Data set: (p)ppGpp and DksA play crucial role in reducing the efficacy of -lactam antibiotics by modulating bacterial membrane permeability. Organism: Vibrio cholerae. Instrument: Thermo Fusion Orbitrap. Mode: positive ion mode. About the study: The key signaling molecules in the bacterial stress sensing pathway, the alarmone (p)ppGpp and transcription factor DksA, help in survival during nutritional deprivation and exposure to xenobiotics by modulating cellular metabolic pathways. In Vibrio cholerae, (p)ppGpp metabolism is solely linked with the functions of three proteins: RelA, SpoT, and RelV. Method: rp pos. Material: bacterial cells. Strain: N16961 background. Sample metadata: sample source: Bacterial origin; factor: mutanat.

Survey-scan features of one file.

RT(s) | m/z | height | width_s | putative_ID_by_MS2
681 | 509.4048 | 8.8e4 | 11 |
681 | 421.3524 | 7.6e4 | 9 |
681 | 377.3262 | 6.4e4 | 9 |
681 | 427.3894 | 6.3e4 | 7 |
681 | 291.1955 | 5.1e4 | 14 |
685 | 356.3523 | 1.6e5 | 7 | C22H46NO2+
685 | 363.7228 | 1.6e5 | 25 |
687 | 256.2635 | 2.6e5 | 7 |
687 | 101.0962 | 1.6e5 | 90 |
687 | 706.5019 | 8.3e4 | 14 |
687 | 748.5119 | 5.4e4 | 20 |
687 | 368.4252 | 5.3e4 | 16 |
688 | 353.2663 | 1.5e6 | 7 |
688 | 313.2738 | 7.2e5 | 7 | C19H37O3+
688 | 331.2844 | 2.4e5 | 7 |
688 | 427.3031 | 2.1e5 | 7 |
688 | 670.4678 | 2.0e5 | 13 | C40H64NO7+
688 | 415.2368 | 2.0e5 | 5 |
688 | 387.3106 | 1.3e5 | 7 |
688 | 675.4233 | 8.2e4 | 13 |
688 | 422.3477 | 6.7e4 | 7 |
690 | 568.5666 | 6.5e6 | 18 | C36H74NO3+
690 | 662.4756 | 1.9e6 | 14 |
690 | 625.5516 | 1.0e6 | 14 |
690 | 494.3242 | 3.4e5 | 7 |
690 | 87.0806 | 1.1e5 | 83 | C5H11O+
690 | 350.7151 | 9.7e4 | 14 |
690 | 336.3262 | 9.3e4 | 9 |
690 | 684.4574 | 9.2e4 | 16 |
690 | 732.5177 | 9.1e4 | 16 |
690 | 427.2516 | 5.2e4 | 9 |
692 | 511.3032 | 2.0e5 | 9 |
692 | 493.2926 | 1.4e5 | 7 |
692 | 259.2057 | 1.4e5 | 14 | C18H27O+
692 | 533.2851 | 1.2e5 | 7 |
694 | 116.9860 | 4.8e5 | 25 |
694 | 547.4720 | 2.5e5 | 37 | C35H63O4+
694 | 134.9965 | 1.9e5 | 21 |
694 | 736.5127 | 8.8e4 | 30 |
694 | 378.7469 | 6.9e4 | 16 |
696 | 718.5375 | 9.3e5 | 34 | PE 34:1, C39H76NO8P [M+H]+
696 | 741.4677 | 1.4e5 | 35 | C38H71O10P [M+Na]+
696 | 719.4864 | 1.1e5 | 39 |
696 | 717.4682 | 9.5e4 | 41 |
696 | 740.5195 | 6.6e4 | 16 |
697 | 339.1843 | 2.5e5 | 7 |
697 | 504.8503 | 1.0e5 | 11 |
697 | 293.1789 | 6.8e4 | 5 |
697 | 228.2322 | 5.1e4 | 7 |
699 | 623.4559 | 5.5e4 | 5 |
699 | 406.3293 | 5.4e4 | 16 |
701 | 353.2664 | 2.7e7 | 9 |
701 | 331.2844 | 6.3e6 | 9 |
701 | 683.5434 | 5.8e6 | 9 |
701 | 348.3110 | 3.9e6 | 9 | MG 16:0, C19H38O4 [M+NH4]+
701 | 313.2738 | 2.4e6 | 9 | C19H37O3+
701 | 515.3964 | 1.2e6 | 7 |
701 | 719.5423 | 4.4e5 | 32 |
701 | 507.4076 | 2.7e5 | 5 |
701 | 523.4722 | 2.1e5 | 43 | C33H64O5 [M+H-H2O]+
701 | 623.5358 | 1.7e5 | 18 |
701 | 688.5201 | 8.6e4 | 7 |
701 | 689.5217 | 7.7e4 | 7 |
701 | 239.2369 | 7.3e4 | 7 |
701 | 521.4566 | 5.7e4 | 32 |
701 | 407.2750 | 5.1e4 | 7 |
703 | 716.5228 | 6.9e6 | 21 | PE 34:2, C39H74NO8P [M+H]+
703 | 415.2368 | 2.1e6 | 11 |
703 | 369.2402 | 7.0e5 | 9 |
703 | 745.5136 | 5.7e5 | 7 |
703 | 391.2843 | 5.6e5 | 11 |
703 | 413.2663 | 5.0e5 | 11 |
703 | 708.0152 | 4.6e5 | 7 |
703 | 399.2592 | 4.3e5 | 9 |
703 | 743.5431 | 2.2e5 | 7 |
703 | 431.2092 | 2.0e5 | 9 |
703 | 282.2792 | 1.8e5 | 9 |
703 | 350.2580 | 1.8e5 | 7 |
703 | 729.5362 | 1.1e5 | 7 |
703 | 700.0264 | 9.6e4 | 7 |
703 | 439.2033 | 6.8e4 | 7 |
704 | 542.8768 | 3.1e5 | 11 |
704 | 695.4858 | 6.0e4 | 32 |
706 | 634.4442 | 9.2e4 | 16 |
708 | 738.5041 | 4.4e5 | 16 | C39H74NO8P [M+Na]+
708 | 87.0806 | 1.0e5 | 21 |
708 | 369.7496 | 1.0e5 | 14 |
708 | 378.7466 | 8.2e4 | 14 |
708 | 457.3499 | 8.0e4 | 11 |
708 | 501.3762 | 6.8e4 | 9 |
708 | 496.4207 | 6.8e4 | 11 |
708 | 270.2792 | 5.7e4 | 12 |
708 | 540.4469 | 5.7e4 | 9 |
710 | 512.5038 | 1.0e6 | 12 | C32H66NO3+
710 | 377.7384 | 6.7e5 | 14 |
710 | 735.4958 | 8.5e4 | 9 |
712 | 800.4749 | 5.3e4 | 14 |
713 | 116.9861 | 1.1e6 | 41 |
713 | 133.0347 | 2.4e5 | 51 |
713 | 101.0033 | 7.8e4 | 37 |
713 | 166.9849 | 5.2e4 | 74 |
717 | 381.2975 | 6.7e4 | 23 |
719 | 84.9599 | 4.3e5 | 43 |
719 | 102.9704 | 1.1e5 | 41 |
720 | 149.0122 | 4.7e5 | 41 |
720 | 134.9966 | 4.6e5 | 41 |
722 | 301.1686 | 1.4e5 | 39 |
724 | 140.9525 | 7.4e4 | 36 |
726 | 283.2244 | 2.1e5 | 82 | C15H32NaO3+
726 | 162.9914 | 9.7e4 | 25 |
728 | 297.2400 | 3.6e5 | 87 |
733 | 127.0347 | 1.1e5 | 39 |
735 | 155.0295 | 9.7e4 | 35 |
735 | 164.9845 | 5.6e4 | 82 |
743 | 118.9791 | 5.4e4 | 89 |
752 | 153.0339 | 7.5e4 | 60 |
756 | 125.0390 | 1.8e5 | 68 |
756 | 181.0287 | 5.9e4 | 53 |
